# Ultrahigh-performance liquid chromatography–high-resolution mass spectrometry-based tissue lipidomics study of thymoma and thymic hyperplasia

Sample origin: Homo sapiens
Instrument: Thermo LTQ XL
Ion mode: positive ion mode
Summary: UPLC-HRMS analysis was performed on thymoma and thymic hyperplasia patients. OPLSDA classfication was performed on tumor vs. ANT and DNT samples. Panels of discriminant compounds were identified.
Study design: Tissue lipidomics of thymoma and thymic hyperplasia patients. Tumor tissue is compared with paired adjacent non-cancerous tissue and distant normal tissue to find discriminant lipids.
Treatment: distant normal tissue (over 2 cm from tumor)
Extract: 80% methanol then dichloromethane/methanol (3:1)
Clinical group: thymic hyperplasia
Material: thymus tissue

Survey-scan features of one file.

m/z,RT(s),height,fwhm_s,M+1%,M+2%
132.102,16,7.2e4,4,-,-
125.986,16,4.5e4,12,-,-
102.126,17,1.1e4,13,-,-
767.687,26,6.3e4,4,36,-
189.102,26,4.5e4,13,-,-
382.332,26,2.2e4,6,-,-
675.676,26,1.7e4,5,38,-
356.352,26,1.4e4,5,-,-
412.378,26,1.4e4,7,-,-
336.326,26,1.2e4,3,-,-
356.316,26,1.2e4,5,-,-
428.336,26,1.1e4,4,-,-
1010.559,27,6.5e4,4,-,-
114.066,27,5.8e4,4,-,-
789.668,27,5.1e4,4,32,-
575.340,27,4.3e4,5,-,-
1010.309,27,3.4e4,4,95,-
1034.819,27,1.9e4,5,-,-
1011.060,27,1.8e4,5,-,-
1110.565,27,1.3e4,6,-,-
808.446,27,1.2e4,4,-,-
413.265,28,1.2e4,7,-,-
248.150,29,6.2e4,4,-,-
432.279,29,4.5e4,6,-,-
104.117,29,4.3e4,4,-,-
232.155,29,3.4e4,7,-,-
476.305,29,2.4e4,5,-,-
736.391,29,2.0e4,4,-,-
129.066,29,1.5e4,5,-,-
384.335,29,1.2e4,28,-,-
388.253,30,7.2e4,7,16,-
196.865,30,6.1e4,4,-,-
148.004,30,4.8e4,6,-,-
358.201,30,3.4e4,6,-,-
338.330,30,2.6e4,14,-,-
241.155,30,2.5e4,5,-,-
160.133,30,1.7e4,8,-,-
525.287,30,1.7e4,4,-,-
429.380,30,1.5e4,8,-,-
161.108,30,1.3e4,4,-,-
437.234,31,7.7e4,4,-,-
140.903,31,7.4e4,4,-,-
221.186,31,7.2e4,4,-,-
300.202,31,7.1e4,6,-,-
198.862,31,4.6e4,5,-,-
294.939,31,4.2e4,5,-,-
172.094,31,4.2e4,5,-,-
173.107,31,4.1e4,5,-,-
243.184,31,4.1e4,4,-,-
150.932,31,3.8e4,5,-,-
481.260,31,3.5e4,6,-,-
181.010,31,3.2e4,4,-,-
169.058,31,3.1e4,8,-,-
246.171,31,2.4e4,6,-,-
162.116,31,2.4e4,5,-,-
173.078,31,2.1e4,4,-,-
130.097,31,1.9e4,4,-,-
475.323,31,1.7e4,7,-,-
339.335,31,1.6e4,7,-,-
342.868,31,1.1e4,4,-,-
104.416,31,9.4e3,4,-,-
146.118,32,6.6e4,5,-,-
191.040,32,5.9e4,6,-,-
169.986,32,5.8e4,5,-,-
208.891,32,5.3e4,4,-,-
123.971,32,4.6e4,5,-,-
203.118,32,4.4e4,6,-,-
200.069,32,4.3e4,4,-,-
226.105,32,4.1e4,4,-,-
284.910,32,3.7e4,5,-,-
352.897,32,3.2e4,4,-,-
176.103,32,2.8e4,5,-,-
143.048,32,2.8e4,12,-,-
296.066,32,2.6e4,4,-,-
284.220,32,2.5e4,4,-,-
162.050,32,2.5e4,4,-,-
160.035,32,2.0e4,5,-,-
252.157,32,1.8e4,10,-,-
115.069,32,1.6e4,6,-,-
362.926,32,1.6e4,5,-,-
378.899,32,1.2e4,4,-,-
306.264,32,1.2e4,6,-,-
362.241,32,1.2e4,5,-,-
156.878,32,1.2e4,4,-,-
195.123,32,1.1e4,7,-,-
212.839,32,1.1e4,4,-,-
294.155,32,8.9e3,4,-,-
321.131,32,7.4e4,6,-,-
210.051,32,7.2e4,5,-,-
453.207,32,5.6e4,6,-,-
277.105,32,4.7e4,6,-,-
104.097,32,4.1e4,6,-,-
134.019,32,3.9e4,4,-,-
235.181,32,3.8e4,6,-,-
497.234,32,3.8e4,5,-,-
164.909,32,3.8e4,6,-,-
222.868,32,3.7e4,4,-,-
170.033,32,3.7e4,4,-,-
234.894,32,3.4e4,5,-,-
194.115,32,3.2e4,4,-,-
104.115,32,2.9e4,9,-,-
236.162,32,2.6e4,4,-,-
300.884,32,2.5e4,4,-,-
164.030,32,2.4e4,5,-,-
357.249,32,2.3e4,6,-,-
172.133,32,2.3e4,7,-,-
177.025,32,2.0e4,8,-,-
338.335,32,1.7e4,14,-,-
256.176,32,1.7e4,11,-,-
224.865,32,1.7e4,5,-,-
197.101,32,1.6e4,8,-,-
338.325,32,1.5e4,9,-,-
541.260,32,1.5e4,7,-,-
271.040,32,1.3e4,4,-,-
747.382,32,1.2e4,6,-,-
186.149,32,1.2e4,4,-,-
290.855,32,9.4e3,4,-,-
104.244,32,9.0e3,5,-,-
239.149,32,8.6e3,5,-,-
262.238,33,8.4e4,7,-,-
105.042,33,7.6e4,5,-,-
112.895,33,7.6e4,6,-,-
130.159,33,3.5e4,6,-,-
310.912,33,2.5e4,5,-,-
130.050,33,2.4e4,10,-,-
190.912,33,2.0e4,6,-,-
114.892,33,1.6e4,4,-,-
191.077,33,1.2e4,6,-,-
248.871,33,1.1e4,4,-,-
106.049,34,8.1e4,10,-,-
266.152,34,3.6e4,4,-,-
122.924,34,3.5e4,7,-,-
453.150,34,3.3e4,8,-,-
200.144,34,3.0e4,12,-,-
841.361,34,2.7e4,6,-,-
538.193,34,2.3e4,4,-,-
566.224,34,2.3e4,4,-,-
200.164,34,1.5e4,4,-,-
108.948,34,1.4e4,4,-,-
198.085,34,1.4e4,6,-,-
520.329,34,1.3e4,8,-,-
226.046,34,1.2e4,5,-,-
334.295,34,1.2e4,11,-,-
228.149,35,1.7e4,4,-,-
528.269,35,1.5e4,7,-,-
504.257,35,1.5e4,5,-,-
192.139,35,1.4e4,9,-,-
245.129,36,6.6e4,5,-,-
200.147,36,4.5e4,15,-,-
400.281,36,3.6e4,6,-,-
789.480,36,3.5e4,5,-,-
405.217,36,3.2e4,7,-,-
851.409,36,3.2e4,4,-,-
823.364,36,3.1e4,7,70,-
505.180,36,2.0e4,4,-,-
214.180,36,1.9e4,10,-,-
241.523,36,1.4e4,9,-,-
851.395,37,8.3e4,7,48,-
789.465,37,8.3e4,5,51,-
228.196,37,7.9e4,8,13,-
283.742,37,6.7e4,17,-,-
754.484,37,6.4e4,6,41,-
230.176,37,6.0e4,8,-,-
198.276,37,6.0e4,11,-,-
274.293,37,5.6e4,5,-,-
715.533,37,5.2e4,6,52,-
406.352,37,5.0e4,7,-,-
828.419,37,4.6e4,6,47,-
768.537,37,3.8e4,6,54,-
671.507,37,3.7e4,6,-,-
133.060,37,3.4e4,14,-,-
530.273,37,3.4e4,6,-,-
391.353,37,3.0e4,5,-,-
546.305,37,3.0e4,6,-,-
966.080,37,2.2e4,9,-,-
148.116,37,1.4e4,17,-,-
618.292,37,1.3e4,9,-,-
216.159,37,1.3e4,11,-,-
605.509,37,1.3e4,5,-,-
198.277,38,6.7e4,4,-,-
376.258,38,5.1e4,8,-,-
846.440,38,5.0e4,6,45,-
200.149,38,4.9e4,4,-,-
660.445,38,3.9e4,4,36,-
449.347,38,3.8e4,7,-,-
428.333,38,3.8e4,6,-,-
693.551,38,2.7e4,5,-,-
437.184,38,2.5e4,4,-,-
376.263,38,2.4e4,6,-,-
770.459,38,2.3e4,4,42,-
818.409,38,2.1e4,6,-,-
453.140,38,1.9e4,9,-,-
812.443,38,1.8e4,7,-,-
488.299,38,1.7e4,9,-,-
759.556,38,1.7e4,5,-,-
108.061,38,1.6e4,9,-,-
576.314,38,1.5e4,9,-,-
726.451,38,1.5e4,4,-,-
416.222,38,1.4e4,10,-,-
177.128,38,1.4e4,5,-,-
190.126,38,1.4e4,8,-,-
616.418,38,1.3e4,5,-,-
532.288,38,1.3e4,4,-,-
274.869,38,1.2e4,7,-,-
260.260,38,1.1e4,5,-,-
426.145,39,3.6e4,11,-,-
429.376,39,3.1e4,11,-,-
273.494,39,2.7e4,9,-,-
800.578,39,2.3e4,16,-,-
477.378,39,1.6e4,8,-,-
618.307,39,1.6e4,7,-,-
188.176,39,1.5e4,8,-,-
198.358,39,1.4e4,12,-,-
732.503,39,1.3e4,5,-,-
241.528,39,1.3e4,9,-,-
660.456,39,1.2e4,10,-,-
198.196,39,1.0e4,11,-,-
242.241,39,1.0e4,7,-,-
272.961,39,9.7e3,4,-,-
200.096,39,9.0e3,6,-,-
659.330,39,8.7e3,4,-,-
432.226,39,5.7e4,8,-,-
605.498,39,3.7e4,6,44,-
741.478,39,1.2e4,5,-,-
200.237,39,1.2e4,8,-,-
135.080,39,1.0e4,6,-,-
283.839,39,8.3e3,6,-,-
316.285,40,7.3e4,7,22,-
304.300,40,7.0e4,9,22,-
274.240,40,5.9e4,7,-,-
274.250,40,5.8e4,6,29,-
318.293,40,5.6e4,7,-,-
397.270,40,4.6e4,7,-,-
526.290,40,2.9e4,12,-,-
186.222,40,2.2e4,8,-,-
291.273,40,1.2e4,5,-,-
275.284,41,5.4e4,9,-,-
256.264,41,3.5e4,7,-,-
345.203,41,2.5e4,5,-,-
719.464,41,1.6e4,7,-,-
307.248,41,1.2e4,5,-,-
460.286,41,9.6e3,5,-,-
836.506,41,8.7e3,4,-,-
301.178,42,3.2e4,4,-,-
244.264,42,2.6e4,8,-,-
329.230,42,2.6e4,5,-,-
285.204,42,2.0e4,4,-,-
130.086,42,1.9e4,24,-,-
450.203,42,1.7e4,6,-,-
820.531,42,1.1e4,8,-,-
263.222,43,3.1e4,5,-,-
632.171,43,2.1e4,8,-,-
581.311,43,2.0e4,5,45,-
385.269,43,1.9e4,6,-,-
751.477,43,1.9e4,4,-,-
294.243,43,1.7e4,8,-,-
341.243,43,1.4e4,4,-,-
437.203,43,1.3e4,11,-,-
734.458,43,1.3e4,4,-,-
694.471,43,1.2e4,4,-,-
294.207,43,1.2e4,6,-,-
478.233,43,1.0e4,4,-,-
750.434,43,9.1e3,6,-,-
493.313,44,2.7e4,5,-,-
597.338,44,2.5e4,5,-,-
708.487,44,2.5e4,7,39,-
646.149,44,2.2e4,12,33,-
614.178,44,1.5e4,5,-,-
685.390,44,1.4e4,4,-,-
650.447,44,9.9e3,7,-,-
320.256,45,7.4e4,10,14,-
509.286,45,5.2e4,5,19,-
317.115,45,5.0e4,5,-,-
301.142,45,4.1e4,6,-,-
502.347,45,2.1e4,7,76,-
213.148,45,1.8e4,7,-,-
636.165,45,1.8e4,13,-,-
986.662,45,1.7e4,6,-,-
752.511,45,1.6e4,5,-,-
919.537,45,1.6e4,5,-,-
641.364,45,1.3e4,6,-,-
297.290,45,1.1e4,6,-,-
324.217,45,1.1e4,9,-,-
796.539,45,1.1e4,4,-,-
397.200,45,9.3e3,4,-,-
568.387,45,9.3e3,4,-,-
465.260,46,7.0e4,6,-,-
258.280,46,6.2e4,5,-,-
620.436,46,5.0e4,7,37,-
787.458,46,3.8e4,5,40,-
664.461,46,3.5e4,8,41,-
553.312,46,3.4e4,5,-,-
214.253,46,3.0e4,6,-,-
831.485,46,2.8e4,5,50,-
706.207,46,1.8e4,12,-,-
524.359,46,1.7e4,5,-,-
314.342,46,1.5e4,7,-,-
372.311,46,1.4e4,7,-,-
546.373,46,1.1e4,4,-,-
963.565,46,9.1e3,5,-,-
648.166,46,8.6e3,6,-,-
564.294,46,7.8e3,5,-,-
699.407,47,6.3e4,5,28,-
336.230,47,6.2e4,9,-,-
898.608,47,5.8e4,6,56,18
405.261,47,5.4e4,6,-,-
743.432,47,4.6e4,6,42,-
942.634,47,4.3e4,5,40,-
449.286,47,4.0e4,5,26,-
480.335,47,3.7e4,5,45,-
458.321,47,3.3e4,6,-,-
205.086,47,2.0e4,5,-,-
440.357,47,2.0e4,5,-,-
875.512,47,2.0e4,6,-,-
484.383,47,1.5e4,6,-,-
392.315,47,8.5e3,5,-,-
398.362,47,8.2e3,5,-,-
664.160,48,7.6e4,10,28,-
421.235,48,7.5e4,5,13,-
384.311,48,7.0e4,5,-,-
655.380,48,5.6e4,5,28,-
619.162,48,5.3e4,14,-,-
428.337,48,4.6e4,6,-,-
377.209,48,4.2e4,5,-,-
321.149,48,2.8e4,5,-,-
472.362,48,2.8e4,5,-,-
396.331,48,2.7e4,6,-,-
284.295,48,2.5e4,5,-,-
361.235,48,2.5e4,5,-,-
398.326,48,2.3e4,6,-,-
332.331,48,2.1e4,8,-,-
308.295,48,1.8e4,5,-,-
370.331,48,1.7e4,7,-,-
404.355,48,1.4e4,5,-,-
366.336,48,1.3e4,5,-,-
522.281,48,1.3e4,8,-,-
416.336,48,1.3e4,5,-,-
448.341,48,1.3e4,5,-,-
372.347,48,1.3e4,6,-,-
312.254,48,8.6e3,7,-,-
354.337,48,4.9e4,6,-,-
611.354,48,4.3e4,5,25,-
654.131,48,2.8e4,8,59,34
232.173,48,2.6e4,6,-,-
288.200,48,2.4e4,5,-,-
329.209,48,1.5e4,5,-,-
286.274,48,1.4e4,9,-,-
843.097,48,1.4e4,5,-,-
313.235,48,1.2e4,5,-,-
516.389,48,1.1e4,9,-,-
692.156,48,1.1e4,7,147,-
769.548,48,1.1e4,5,120,-
272.296,48,1.0e4,7,-,-
291.254,49,3.9e4,5,-,-
264.254,49,2.8e4,6,-,-
548.333,49,2.5e4,6,35,-
318.315,49,2.3e4,5,-,-
567.329,49,2.2e4,5,-,-
368.316,49,1.5e4,7,-,-
371.363,49,1.4e4,10,-,-
747.532,49,1.3e4,11,81,-
736.518,49,1.2e4,4,-,-
630.459,49,1.1e4,7,-,-
247.228,49,1.0e4,4,-,-
652.475,49,9.9e3,6,-,-
523.301,49,9.9e3,5,-,-
450.357,49,9.5e3,5,-,-
562.318,49,9.3e3,5,-,-
681.164,49,7.8e3,8,130,-
418.389,50,4.8e4,6,20,-
284.332,50,4.6e4,5,-,-
398.232,50,4.4e4,5,-,-
506.287,50,3.7e4,5,-,-
316.310,50,3.4e4,5,41,-
530.286,50,3.0e4,5,-,-
324.290,50,2.7e4,6,-,-
198.274,50,2.7e4,6,-,-
444.404,50,2.6e4,5,-,-
116.143,50,2.1e4,22,-,-
423.306,50,1.9e4,16,-,-
620.166,50,1.8e4,14,-,-
732.544,50,1.6e4,5,-,-
287.222,50,1.4e4,5,-,-
454.373,50,1.3e4,5,-,-
648.467,50,1.2e4,5,-,-
732.526,50,1.1e4,10,-,-
350.305,50,1.1e4,5,-,-
711.018,50,1.0e4,5,-,-
542.426,50,9.8e3,5,-,-
674.485,50,9.7e3,8,-,-
498.399,50,9.6e3,4,-,-
463.301,50,9.5e3,6,-,-
479.277,50,9.3e3,5,-,-
560.414,50,9.0e3,6,-,-
776.554,50,8.5e3,7,-,-
507.329,50,8.4e3,5,-,-
304.249,50,8.1e3,5,-,-
276.233,50,8.0e3,8,-,-
805.574,50,7.8e3,5,-,-
414.321,51,4.9e4,6,16,-
